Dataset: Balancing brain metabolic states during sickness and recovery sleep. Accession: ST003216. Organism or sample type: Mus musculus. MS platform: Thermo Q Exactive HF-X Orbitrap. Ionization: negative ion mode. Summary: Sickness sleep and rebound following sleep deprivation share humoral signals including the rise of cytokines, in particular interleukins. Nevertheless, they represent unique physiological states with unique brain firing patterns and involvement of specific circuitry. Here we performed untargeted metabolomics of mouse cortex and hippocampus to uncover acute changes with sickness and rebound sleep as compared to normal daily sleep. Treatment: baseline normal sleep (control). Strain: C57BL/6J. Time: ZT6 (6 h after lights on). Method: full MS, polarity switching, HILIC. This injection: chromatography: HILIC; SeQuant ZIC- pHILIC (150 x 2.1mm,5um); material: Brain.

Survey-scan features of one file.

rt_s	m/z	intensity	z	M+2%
563	180.0582	5.4e5	-	-
563	178.0494	4.1e5	-	-
563	241.0045	3.6e5	-	-
563	136.0372	3.4e5	-	-
563	178.0731	2.7e5	-	-
563	77.0284	2.2e5	-	-
563	200.0361	2.0e5	-	-
564	108.0423	1.2e6	-	-
564	92.0474	8.6e5	-	-
564	159.0225	3.4e5	-	-
564	178.0359	2.4e5	-	-
565	156.9460	1.5e6	-	-
565	84.0090	1.4e6	-	-
565	95.9800	7.7e5	-	-
565	339.9064	1.5e5	-	-
566	418.8802	2.3e5	-	-
568	151.0399	7.1e5	-	-
568	340.9027	6.2e5	-	-
568	179.0583	1.9e5	-	-
568	322.8922	1.5e5	-	-
569	73.0294	1.9e6	-	-
569	96.9695	1.1e6	-	-
569	76.9700	7.2e5	-	-
569	410.8943	4.0e5	1	-
569	297.8954	1.8e5	-	-
569	400.8693	1.6e5	-	-
569	257.9246	1.4e5	-	-
570	332.9171	1.3e6	-	-
570	314.9066	1.1e6	-	-
570	147.0297	6.3e5	-	-
570	237.9288	5.4e5	1	-
570	238.9260	3.6e5	-	-
570	356.9075	2.7e5	-	-
570	107.9340	1.4e5	-	-
570	160.9561	1.4e5	-	-
570	334.9140	1.3e5	-	-
571	156.9459	1.6e6	-	-
571	296.8958	1.3e6	-	-
571	254.9398	8.1e5	-	-
571	159.9514	4.6e5	-	-
571	198.9542	4.4e5	1	-
571	276.9314	3.6e5	-	-
571	160.9487	3.4e5	-	-
571	392.8839	2.8e5	-	-
571	218.9185	2.3e5	-	-
571	374.8730	2.0e5	-	-
571	361.9712	1.6e5	-	-
571	338.8963	1.5e5	-	-
571	315.9060	1.5e5	-	-
572	106.0409	2.4e5	-	-
573	166.9935	1.1e6	-	-
574	343.0569	9.3e5	1	-
574	336.8982	7.1e5	1	-
574	335.9019	2.0e5	-	-
574	333.9166	1.8e5	-	-
574	123.9803	1.5e5	-	-
576	156.9460	1.7e6	-	-
576	96.9773	4.9e5	-	-
576	169.0981	2.8e5	-	-
576	200.9531	1.8e5	-	-
576	414.8754	1.3e5	-	-
577	117.0192	1.3e6	1	-
577	258.9209	5.3e5	-	-
578	172.9578	2.4e6	-	-
578	396.8647	1.7e5	-	-
578	310.9018	1.3e5	-	-
579	173.9573	2.2e5	-	-
579	134.9730	1.5e5	-	-
580	194.9057	1.9e6	-	-
580	250.8780	1.3e5	-	-
581	143.1076	3.0e6	-	-
581	219.1753	2.6e6	-	-
584	93.0345	3.8e6	-	-
584	87.0451	3.1e6	-	-
584	105.9698	4.4e5	-	-
584	183.9471	2.7e5	-	-
584	329.0125	2.3e5	-	-
584	248.0299	1.8e5	-	-
584	155.9916	1.5e5	-	-
585	156.9460	2.1e6	-	-
585	269.0126	1.2e6	-	-
585	249.0264	1.0e6	-	-
585	246.0273	5.9e5	-	-
585	124.0194	3.8e5	-	-
585	246.0334	2.5e5	-	-
585	351.0042	2.1e5	-	-
585	428.9815	1.8e5	-	-
585	284.9865	1.6e5	-	-
586	121.0294	3.8e6	-	-
586	172.0251	5.9e5	1	-
586	444.9764	1.8e5	-	-
586	458.1186	1.3e5	-	-
587	138.0195	3.8e6	-	-
587	73.0294	1.9e6	-	-
588	89.0243	1.1e6	-	-
590	143.1076	2.9e6	-	-
590	100.9855	3.1e5	-	-
590	312.9006	2.8e5	-	-
592	194.9057	2.8e6	-	-
592	116.9284	2.1e6	-	-
592	166.9935	8.9e5	-	-
592	272.8830	5.6e5	-	-
592	154.9472	4.3e5	-	-
592	195.9057	3.5e5	-	-
592	298.9133	1.4e5	-	-
592	350.8603	1.3e5	-	-
593	103.9988	4.1e5	-	-
593	232.9245	3.4e5	-	-
593	325.1840	2.6e5	-	-
593	144.9753	1.6e5	-	-
594	84.0090	1.6e6	-	-
594	196.9385	8.4e5	-	-
594	96.9600	4.7e5	-	-
594	330.9111	3.8e5	-	-
594	294.8899	2.4e5	-	-
594	194.9396	2.0e5	-	-
594	256.9053	1.7e5	-	-
594	274.9158	1.4e5	-	-
595	96.9695	3.1e6	-	-
595	234.9233	2.0e6	-	-
595	78.9590	1.3e6	-	-
595	252.9338	9.4e5	-	-
595	117.9285	2.4e5	-	-
595	172.9772	1.7e5	-	-
595	206.0466	1.6e5	-	-
595	386.0443	1.4e5	-	-
595	192.9112	1.3e5	-	-
596	80.9651	1.6e5	-	-
597	348.9118	1.9e5	-	-
597	253.9236	1.5e5	-	-
598	143.1076	2.9e6	-	-
598	252.9241	1.4e6	-	-
598	234.9136	9.9e5	-	-
598	238.9182	7.7e5	-	-
598	312.8909	4.1e5	1	-
598	330.9015	3.5e5	1	-
598	298.8849	3.0e5	-	-
598	220.9076	2.5e5	-	-
598	338.8870	1.7e5	-	-
598	176.9436	1.5e5	-	-
598	156.9363	1.4e5	-	-
598	294.8802	1.3e5	-	-
598	196.9286	1.3e5	-	-
599	121.0293	3.7e6	-	-
599	166.9935	1.0e6	-	-
599	178.9514	7.1e5	-	-
599	374.8465	2.9e5	-	-
601	196.8947	2.7e6	-	-
601	274.8721	6.6e5	-	-
601	318.8844	2.3e5	-	-
601	358.8868	1.8e5	-	-
602	296.8692	4.5e5	-	-
602	255.9127	2.7e5	-	-
602	492.8328	1.8e5	-	-
603	219.1753	2.6e6	-	-
603	236.9026	1.9e6	-	-
603	308.0573	1.1e6	1	-
603	89.0243	9.6e5	-	-
603	394.8460	6.7e5	1	10
603	474.8124	4.8e5	-	-
603	356.8614	3.5e5	-	-
603	436.8275	3.2e5	-	-
603	454.8383	2.3e5	-	-
603	376.8355	2.1e5	-	-
603	534.8046	2.0e5	-	-
604	121.0293	3.7e6	-	-
604	292.9233	3.1e6	-	-
604	414.8457	2.4e6	1	3
604	272.9334	1.3e6	-	-
604	314.9052	9.9e5	-	-
604	512.8226	8.9e5	-	-
604	394.8556	7.8e5	-	-
604	412.8819	5.8e5	-	-
604	158.9252	4.9e5	-	-
604	370.9102	4.6e5	-	-
604	390.9002	3.6e5	-	-
604	316.8687	2.8e5	-	-
604	360.8758	1.7e5	-	-
604	378.8862	1.5e5	-	-
604	406.0341	1.5e5	-	-
604	610.7998	1.4e5	-	-
604	554.7788	1.3e5	-	-
605	93.0345	3.8e6	-	-
605	216.9283	1.9e6	-	-
605	198.9177	2.8e5	-	-
605	432.8562	2.3e5	-	-
605	232.9022	2.0e5	-	-
605	330.8792	1.3e5	-	-
606	87.0450	3.0e6	-	-
606	197.8948	3.3e5	-	-
606	178.8841	2.4e5	-	-
606	354.8384	2.1e5	-	-
606	182.9967	1.5e5	-	-
606	194.9004	1.3e5	-	-
607	123.9462	4.8e5	-	-
607	106.0409	3.0e5	-	-
607	96.9622	2.1e5	-	-
607	80.9651	1.6e5	-	-
607	185.9021	1.6e5	-	-
609	392.8922	3.0e5	-	-
609	352.8899	2.9e5	-	-
609	280.9094	1.9e5	-	-
611	151.0399	6.9e5	-	-
612	138.0195	3.7e6	-	-
612	314.8800	1.5e6	-	-
612	133.0141	7.9e5	-	-
612	96.9771	5.1e5	-	-
612	174.9593	2.0e5	-	-
612	137.0275	1.7e5	-	-
613	96.9603	7.9e5	-	-
613	256.9100	1.5e5	-	-
613	96.9633	1.2e5	-	-
614	174.9470	3.1e6	-	-
614	196.9284	1.7e5	-	-
614	315.8793	1.5e5	-	-
615	336.8875	1.4e5	-	-
617	76.9700	4.3e5	-	-
617	158.9518	1.8e5	-	-
618	166.9935	1.1e6	-	-
620	87.0451	2.9e6	-	-
621	174.9471	3.8e6	-	-
621	158.9616	2.8e5	-	-
621	332.8904	1.7e5	-	-
621	392.8572	1.6e5	-	-
621	136.9619	1.3e5	-	-
621	294.9058	1.3e5	-	-
622	118.9514	2.8e5	-	-
622	175.9463	1.9e5	-	-
622	276.8950	1.7e5	-	-
622	176.9436	1.3e5	-	-
623	138.0195	3.6e6	-	-
623	147.0297	1.9e5	-	-
626	234.9136	7.9e5	-	-
626	158.9518	3.9e5	-	-
626	96.9772	3.6e5	-	-
626	196.9287	1.7e5	-	-
626	278.9204	1.4e5	-	-
627	252.9241	1.3e6	-	-
627	330.9015	2.9e5	1	-
627	298.8848	2.1e5	-	-
627	152.9861	2.0e5	-	-
627	180.9518	1.5e5	-	-
628	78.9590	2.9e6	-	-
628	217.9623	4.1e5	-	-
629	338.8870	1.4e5	-	-
630	316.8974	2.0e5	-	-
631	216.9282	6.8e5	-	-
631	312.8909	3.9e5	-	-
631	343.9604	2.8e5	-	-
633	348.9119	1.6e5	-	-
633	158.9439	1.5e5	-	-
634	358.8965	1.3e5	-	-
635	78.9590	2.4e6	-	-
635	76.9700	3.6e5	-	-
636	158.9518	4.7e5	-	-
637	172.9578	4.8e5	-	-
637	336.8715	2.6e5	-	-
637	198.9541	1.6e5	-	-
638	236.9292	2.7e5	-	-
639	294.9152	7.2e5	-	-
639	144.9753	1.4e5	-	-
641	272.8830	1.7e5	-	-
642	194.9057	1.8e6	-	-
642	116.9284	1.6e6	-	-
642	124.0402	2.2e5	-	-
642	195.9057	2.2e5	-	-
642	117.9285	1.7e5	-	-
643	96.9600	1.1e6	-	-
643	202.9878	7.2e5	-	-
643	330.9110	6.2e5	-	-
643	374.8562	4.5e5	-	-
643	356.9074	1.9e5	-	-
643	372.8672	1.7e5	-	-
643	408.8884	1.4e5	-	-
643	256.9053	1.3e5	-	-
643	274.9158	1.3e5	-	-
644	93.0344	3.6e6	-	-
644	143.1076	2.8e6	-	-
644	314.8895	2.3e6	-	-
644	252.9338	1.6e6	-	-
644	196.9384	1.4e6	-	-
644	312.9005	6.1e5	-	-
644	294.8899	4.8e5	-	-
644	149.0090	3.2e5	-	-
644	414.8586	2.0e5	-	-
644	235.9229	1.8e5	-	-
644	278.9301	1.6e5	-	-
644	394.8844	1.6e5	-	-
644	298.8945	1.4e5	-	-
645	392.8766	3.0e6	-	-
645	372.9022	1.4e6	-	-
645	374.8659	1.2e6	-	-
645	358.9063	6.9e5	-	-
645	448.8972	6.8e5	-	-
646	274.8818	2.8e6	-	-
646	726.7944	2.4e6	-	-
646	272.9239	8.5e5	-	-
646	275.8817	2.4e5	-	-
648	95.9798	3.1e6	-	-
650	350.8649	2.5e6	-	-
650	175.6324	2.0e6	-	-
650	201.4122	8.4e5	-	-
650	220.1785	8.3e5	-	-
650	105.0556	6.8e5	-	-
650	350.8827	5.7e5	-	-
651	790.8314	2.5e6	-	-
651	966.7956	2.3e6	-	-
651	205.9384	1.5e6	-	-
651	196.9147	1.5e6	-	-
651	406.8398	5.2e5	-	-
652	87.7319	3.7e6	-	-
652	106.9645	2.4e6	-	-
652	548.8539	2.4e6	-	-
652	249.8846	1.3e6	-	-
652	76.9796	1.1e6	-	-
652	131.7239	7.6e5	-	-
652	304.2789	6.0e5	-	-
653	156.9573	1.0e6	-	-
653	131.7224	8.8e5	-	-
653	112.9855	7.3e5	-	-
653	403.8318	6.8e5	-	-
653	216.9340	6.7e5	-	-
653	156.9358	6.6e5	-	-
653	239.0015	5.8e5	-	-
654	156.9422	3.5e6	-	-
654	156.9492	3.5e6	-	-
654	174.9487	3.1e6	-	-
654	87.4762	3.0e6	-	-
654	174.9443	2.7e6	-	-
654	174.9139	2.4e6	-	-
654	156.9511	1.9e6	-	-
654	185.9413	1.8e6	-	-
654	550.8423	1.5e6	-	-
654	215.9372	8.6e5	-	-
654	156.9105	6.5e5	-	-
654	80.9632	6.1e5	-	-
655	138.9353	2.2e6	-	-
655	350.9372	1.5e6	-	-
655	286.8965	9.1e5	-	-
655	76.9699	5.4e5	-	-
655	155.9383	4.3e5	-	-
656	174.9428	2.9e6	-	-
656	350.9302	2.6e6	-	-
656	174.9153	2.0e6	-	-
656	350.9760	1.3e6	-	-
656	156.9344	8.7e5	-	-
656	205.9132	6.9e5	-	-
656	116.0796	4.5e5	-	-
657	156.9623	3.5e6	-	-
657	174.9700	2.8e6	-	-
657	174.9987	1.7e6	-	-
657	156.9818	7.1e5	-	-
657	80.9746	6.7e5	-	-
657	156.9530	5.6e5	-	-
657	144.1108	5.1e5	-	-
658	76.9792	4.2e5	-	-
658	156.3749	4.2e5	-	-
658	349.0137	3.1e5	-	-
660	332.9098	4.6e5	-	-
660	703.8523	4.3e5	-	-
660	157.5198	3.1e5	-	-
662	174.9304	5.0e5	-	-
662	174.9842	4.7e5	-	-
662	157.0867	2.6e5	-	-
662	80.9650	2.2e5	-	-
664	87.0450	3.7e6	-	-
664	88.9879	1.1e6	-	-
665	129.0556	6.1e5	-	-
666	234.9356	7.5e5	-	-
666	116.9641	5.9e5	-	-
667	791.3331	3.3e5	-	-
667	174.8350	3.0e5	-	-
667	124.0402	2.7e5	-	-
668	133.0867	2.2e5	-	-
670	174.9984	8.1e5	-	-
670	273.9233	3.1e5	-	-
672	194.9273	3.0e6	-	-
672	448.8878	2.4e6	-	-
672	350.9085	9.2e5	-	-
672	98.9558	6.7e5	-	-
672	68.2319	4.1e5	-	-
672	196.9235	2.8e5	-	-
672	68.2324	2.8e5	-	-
672	78.9648	2.5e5	-	-
672	87.0086	1.9e5	-	-
673	174.9469	8.4e5	-	-
673	254.9134	4.1e5	-	-
673	117.0555	1.9e5	-	-
675	264.1603	3.2e5	-	-
675	171.0664	2.4e5	-	-
675	117.0920	2.3e5	-	-
675	238.9926	1.6e5	-	-
676	234.9357	7.3e5	-	-
676	149.0606	1.8e5	-	-
677	174.9694	9.6e5	-	-
677	350.9080	9.5e5	-	-
677	174.9166	5.7e5	-	-
677	172.1422	1.9e5	-	-
677	169.0982	1.3e5	-	-
679	174.9772	9.7e5	-	-
